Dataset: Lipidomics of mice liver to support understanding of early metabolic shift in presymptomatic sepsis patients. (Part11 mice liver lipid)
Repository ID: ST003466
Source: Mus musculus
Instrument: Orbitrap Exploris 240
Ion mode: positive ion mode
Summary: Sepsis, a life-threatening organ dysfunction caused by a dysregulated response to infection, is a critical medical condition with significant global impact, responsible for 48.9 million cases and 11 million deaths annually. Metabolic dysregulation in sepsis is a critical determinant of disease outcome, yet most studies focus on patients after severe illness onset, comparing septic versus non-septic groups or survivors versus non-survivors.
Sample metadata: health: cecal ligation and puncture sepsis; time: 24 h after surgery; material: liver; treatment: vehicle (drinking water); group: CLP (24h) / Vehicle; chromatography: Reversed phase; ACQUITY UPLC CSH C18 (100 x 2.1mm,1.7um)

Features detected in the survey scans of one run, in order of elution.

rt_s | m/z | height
418 | 680.480 | 1.4e5
418 | 794.567 | 8.4e5
418 | 922.556 | 5.2e5
418 | 988.547 | 5.0e5
418 | 1016.541 | 4.5e5
418 | 865.030 | 2.2e5
418 | 554.176 | 1.5e5
418 | 616.462 | 1.3e5
418 | 227.175 | 1.2e5
419 | 851.558 | 3.4e5
419 | 890.638 | 3.2e5
419 | 208.149 | 2.9e5
419 | 920.556 | 2.2e5
419 | 791.584 | 2.0e5
419 | 350.254 | 2.0e5
419 | 208.400 | 1.8e5
419 | 737.641 | 1.7e5
419 | 791.540 | 1.7e5
419 | 855.623 | 1.6e5
419 | 799.253 | 1.5e5
419 | 858.526 | 1.1e6
419 | 916.537 | 9.0e5
419 | 896.474 | 3.2e5
419 | 985.529 | 2.9e5
419 | 939.543 | 2.6e5
419 | 258.098 | 2.1e5
419 | 558.421 | 1.9e5
419 | 208.143 | 1.7e5
419 | 214.090 | 1.6e5
419 | 533.279 | 1.3e5
420 | 764.522 | 9.2e5
420 | 833.507 | 5.5e5
420 | 874.490 | 4.2e5
420 | 855.068 | 2.7e5
420 | 1017.545 | 2.3e5
420 | 500.749 | 2.2e5
420 | 864.526 | 2.2e5
420 | 844.074 | 1.8e5
420 | 225.132 | 1.6e5
420 | 223.064 | 1.5e5
421 | 435.769 | 5.2e5
421 | 371.241 | 5.0e5
421 | 912.524 | 3.8e5
421 | 790.538 | 2.9e5
421 | 906.508 | 2.1e5
421 | 799.083 | 2.0e5
421 | 543.341 | 1.3e5
421 | 300.145 | 4.3e5
421 | 556.442 | 2.3e5
421 | 952.535 | 2.0e5
421 | 837.594 | 1.9e5
421 | 658.510 | 1.3e5
421 | 245.100 | 1.3e5
422 | 792.592 | 5.6e5
422 | 714.507 | 4.3e5
422 | 526.431 | 2.4e5
422 | 468.390 | 2.4e5
422 | 686.218 | 2.2e5
422 | 688.218 | 1.9e5
422 | 1052.514 | 1.8e5
422 | 758.224 | 1.5e5
423 | 752.522 | 3.3e5
423 | 859.604 | 3.2e5
423 | 716.438 | 1.4e5
424 | 662.232 | 2.0e5
426 | 214.918 | 2.8e5
426 | 350.892 | 2.4e5
426 | 702.506 | 1.8e5
427 | 288.922 | 2.8e5
427 | 716.522 | 1.8e5
428 | 785.286 | 1.4e5
429 | 282.905 | 3.1e5
429 | 660.492 | 1.2e5
429 | 800.323 | 4.7e5
429 | 802.322 | 2.2e5
429 | 668.178 | 1.9e5
429 | 792.248 | 1.6e5
430 | 772.292 | 1.1e6
430 | 786.310 | 2.2e5
430 | 669.176 | 1.9e5
431 | 760.199 | 4.0e5
431 | 993.500 | 3.6e5
431 | 931.530 | 4.2e5
431 | 761.200 | 3.3e5
431 | 236.168 | 2.6e5
432 | 754.536 | 1.0e6
432 | 510.488 | 3.5e5
433 | 840.624 | 5.9e5
433 | 808.486 | 4.0e5
438 | 1183.301 | 1.2e6
438 | 227.449 | 1.2e6
439 | 410.762 | 1.1e6
439 | 704.524 | 1.1e6
440 | 1183.798 | 1.2e6
442 | 866.523 | 1.4e6
442 | 818.568 | 8.2e5
442 | 889.528 | 6.8e5
442 | 938.532 | 4.2e5
442 | 823.532 | 3.2e5
442 | 872.539 | 9.3e5
442 | 934.511 | 3.8e5
443 | 966.529 | 3.5e5
443 | 832.501 | 2.9e5
444 | 817.559 | 4.0e5
445 | 282.905 | 2.0e5
445 | 659.527 | 1.6e5
446 | 850.250 | 3.6e5
446 | 214.918 | 2.0e5
446 | 611.465 | 3.0e5
446 | 888.524 | 2.7e5
446 | 242.121 | 2.3e5
446 | 992.541 | 2.1e5
447 | 910.292 | 6.1e5
447 | 892.539 | 6.0e5
447 | 371.240 | 5.5e5
447 | 815.553 | 2.8e5
447 | 965.550 | 1.7e5
448 | 908.294 | 7.9e5
448 | 915.541 | 3.5e5
448 | 851.252 | 2.5e5
448 | 558.461 | 2.5e5
448 | 228.105 | 2.2e5
448 | 895.277 | 4.3e5
448 | 850.489 | 2.5e5
449 | 880.260 | 1.4e6
449 | 536.504 | 1.0e6
449 | 909.295 | 1.0e6
449 | 816.263 | 7.5e5
449 | 817.193 | 6.7e5
449 | 818.194 | 6.2e5
449 | 518.493 | 4.6e5
450 | 577.519 | 1.0e6
450 | 722.553 | 8.3e5
450 | 558.486 | 4.2e5
450 | 914.529 | 7.7e5
451 | 795.067 | 1.3e6
455 | 227.448 | 1.3e6
455 | 1198.812 | 1.3e6
456 | 227.452 | 1.4e6
457 | 1184.338 | 1.2e6
458 | 831.658 | 1.3e6
459 | 1198.317 | 1.2e6
460 | 846.537 | 1.1e6
461 | 914.530 | 1.4e6
461 | 865.531 | 6.6e5
461 | 942.528 | 9.8e5
461 | 1195.838 | 7.3e5
462 | 817.626 | 3.6e5
463 | 793.557 | 8.8e5
463 | 943.529 | 3.7e5
464 | 791.055 | 3.5e5
464 | 274.274 | 2.3e5
464 | 468.389 | 2.0e5
465 | 438.379 | 2.1e5
465 | 430.380 | 4.9e5
465 | 429.373 | 3.6e5
465 | 214.918 | 2.2e5
466 | 411.770 | 4.4e5
466 | 732.553 | 3.9e5
466 | 389.397 | 3.7e5
466 | 789.545 | 2.9e5
467 | 864.524 | 4.8e5
467 | 794.061 | 6.2e5
467 | 968.541 | 5.3e5
467 | 816.591 | 4.2e5
467 | 371.101 | 3.0e5
468 | 795.572 | 9.8e5
468 | 830.567 | 7.9e5
468 | 704.230 | 7.7e5
468 | 869.540 | 5.1e5
468 | 728.269 | 4.1e5
468 | 859.546 | 3.1e5
469 | 874.557 | 9.4e5
469 | 856.584 | 7.2e5
469 | 717.589 | 5.0e5
469 | 872.553 | 4.0e5
469 | 904.537 | 3.5e5
469 | 787.546 | 3.4e5
469 | 816.552 | 1.4e6
469 | 842.567 | 1.3e6
469 | 782.029 | 9.1e5
469 | 788.546 | 5.0e5
469 | 476.748 | 2.6e5
470 | 868.538 | 9.2e5
470 | 807.067 | 7.6e5
470 | 824.472 | 7.6e5
470 | 891.544 | 6.8e5
470 | 814.612 | 4.8e5
470 | 941.548 | 4.6e5
470 | 858.544 | 4.3e5
470 | 759.999 | 4.1e5
470 | 1173.315 | 3.8e5
471 | 853.229 | 5.1e5
471 | 803.556 | 4.2e5
471 | 570.458 | 3.1e5
471 | 1151.792 | 2.6e5
471 | 512.416 | 2.0e5
471 | 778.472 | 1.3e6
471 | 796.078 | 5.3e5
471 | 852.234 | 4.3e5
